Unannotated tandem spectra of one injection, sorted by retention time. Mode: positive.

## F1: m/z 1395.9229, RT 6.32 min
495.3244 1
709.4537 2
710.4573 1
1393.9072 1
1395.9226 100

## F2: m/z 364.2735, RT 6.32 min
105.0396 1
107.0555 1
119.0561 1
121.0365 1
145.0748 1
166.0577 1
174.9695 1
188.9842 1
251.0306 3
279.1104 1
281.1083 1
285.1589 1
291.1071 1
299.1141 1
303.1731 2
304.2155 4
305.2236 1
317.1685 11
318.1693 4
319.1465 1
320.2834 1
322.2238 25
323.2323 2
324.2286 1
325.1905 1
334.2682 1
334.3347 2
335.1792 15
336.1841 2
337.1535 1
347.2491 2
348.2487 1
362.2079 1
362.2579 17
362.3394 1
364.2734 100

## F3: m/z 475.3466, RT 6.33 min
138.0262 2
166.0605 10
195.9859 6
332.2458 14
333.2483 3
361.2744 2
447.3506 100
448.3536 29
449.3567 3
473.3287 2
475.3466 31

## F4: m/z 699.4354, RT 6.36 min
121.0726 5
123.0520 5
139.0847 6
147.0911 5
149.1084 6
165.1044 5
183.1172 21
223.1509 14
256.1352 5
263.1857 5
267.2173 8
282.1535 10
331.1746 5
337.1582 9
351.1747 5
356.1934 13
356.6963 5
369.1870 12
377.1930 5
383.1305 19
385.2155 7
395.2034 7
397.1464 14
413.2123 8
427.2306 9
461.2531 8
557.3153 15
557.8157 8
674.4188 6
674.9181 5
675.3797 9
690.4300 6
690.9301 5
693.3928 11
694.3937 6
699.4352 100

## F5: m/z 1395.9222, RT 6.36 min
223.1542 1
263.1878 1
319.2496 1
495.3309 1
645.4225 1
699.4329 1
709.4499 1
710.4513 1
1391.9039 1
1392.9150 1
1393.9003 3
1395.9229 100

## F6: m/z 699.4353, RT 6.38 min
95.0533 7
123.0517 8
129.0287 9
135.0913 9
139.0855 9
155.0823 9
183.1166 30
191.1220 7
223.1511 19
256.1340 7
263.1856 9
267.2184 8
282.1524 11
290.1699 9
337.1599 16
347.1878 10
351.1731 10
356.1938 11
359.2506 7
369.1852 13
383.1279 23
395.2019 10
397.1479 16
413.2137 10
427.2309 13
440.2611 10
461.2559 9
557.3127 18
557.8142 10
674.4158 8
675.3835 14
690.4304 9
690.9303 8
693.3906 13
697.4277 10
699.4343 100

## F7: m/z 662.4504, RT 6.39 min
95.0538 15
125.0673 10
129.0273 12
135.0934 13
147.0914 22
149.0698 11
151.0871 18
155.0806 14
161.1072 14
163.0869 11
183.1167 30
211.0833 11
223.1515 54
251.1106 14
263.1836 19
265.2460 11
295.1449 10
317.1627 14
323.1801 20
332.2121 14
335.1722 15
355.2142 19
359.2475 21
581.4219 10
583.3026 13
615.3164 54
616.3190 35
641.2842 10
658.9247 22
659.3067 100
659.4118 49
659.4795 81
660.3108 65
660.4129 31
660.4872 50
662.4451 30

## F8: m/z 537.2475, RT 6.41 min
284.9940 1
294.2320 1
371.0419 1
407.1798 1
408.2226 1
409.2336 2
410.2332 1
421.1920 1
422.2040 1
435.1769 1
435.2119 1
436.2212 2
437.2292 3
438.2270 1
449.1927 3
450.1969 1
463.2067 1
463.3950 1
464.2151 1
465.2599 1
480.2159 1
481.2573 2
482.2594 1
491.2408 1
492.3614 2
493.3653 1
501.0757 2
502.0752 1
508.2122 2
509.2509 20
510.2556 7
511.2579 1
534.3929 1
535.2307 1
535.2825 1
537.2479 100

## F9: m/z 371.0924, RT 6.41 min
73.0105 23
91.0245 7
149.0195 8
150.9988 3
167.0325 8
169.0114 4
225.0255 4
250.9512 5
265.0052 4
266.9846 51
267.9850 11
268.9649 25
269.9652 5
270.9607 3
281.0371 16
282.0382 4
283.0178 10
284.0176 2
284.9961 100
285.9973 19
286.9948 14
299.0490 37
300.0512 9
301.0482 5
303.0085 10
355.0608 9
356.0605 3

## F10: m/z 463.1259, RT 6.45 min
73.0105 3
149.0200 8
167.0323 8
207.0131 23
208.0127 4
208.9972 2
209.0068 2
223.0458 60
224.0466 14
225.0254 90
226.0257 19
227.0209 10
265.0055 4
266.9845 7
281.0375 38
282.0387 10
283.0228 9
284.0188 3
284.9966 15
285.9971 3
286.9948 2
297.0693 5
299.0493 100
300.0500 30
301.0478 16
302.0477 2
355.0599 10
356.0615 4
357.0590 2

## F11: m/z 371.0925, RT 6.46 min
73.0107 29
91.0237 17
93.0381 3
107.0544 3
119.0582 3
132.9894 3
135.0883 3
147.0406 6
149.0213 10
150.9954 3
151.0881 3
167.0350 11
169.0175 4
171.0975 3
225.0218 4
250.9559 7
265.0041 5
266.9857 50
267.9850 16
268.9668 35
269.9635 8
270.9638 4
281.0363 16
283.0135 11
284.0188 7
284.9962 100
285.9976 24
286.9944 13
299.0487 37
300.0486 12
301.0498 6
303.0079 11
345.2531 3
355.0608 9
368.3243 6
369.2914 7

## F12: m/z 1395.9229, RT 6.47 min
495.3264 1
706.4440 1
706.9456 1
709.4546 2
710.4563 1
1395.9232 100

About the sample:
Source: Rivulariaceae (cyanobacteria)
MS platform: maXis
Run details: method: C18 reversed phase LC-MS/MS, maXis Q-TOF, ESI; extract: crude extract
Title: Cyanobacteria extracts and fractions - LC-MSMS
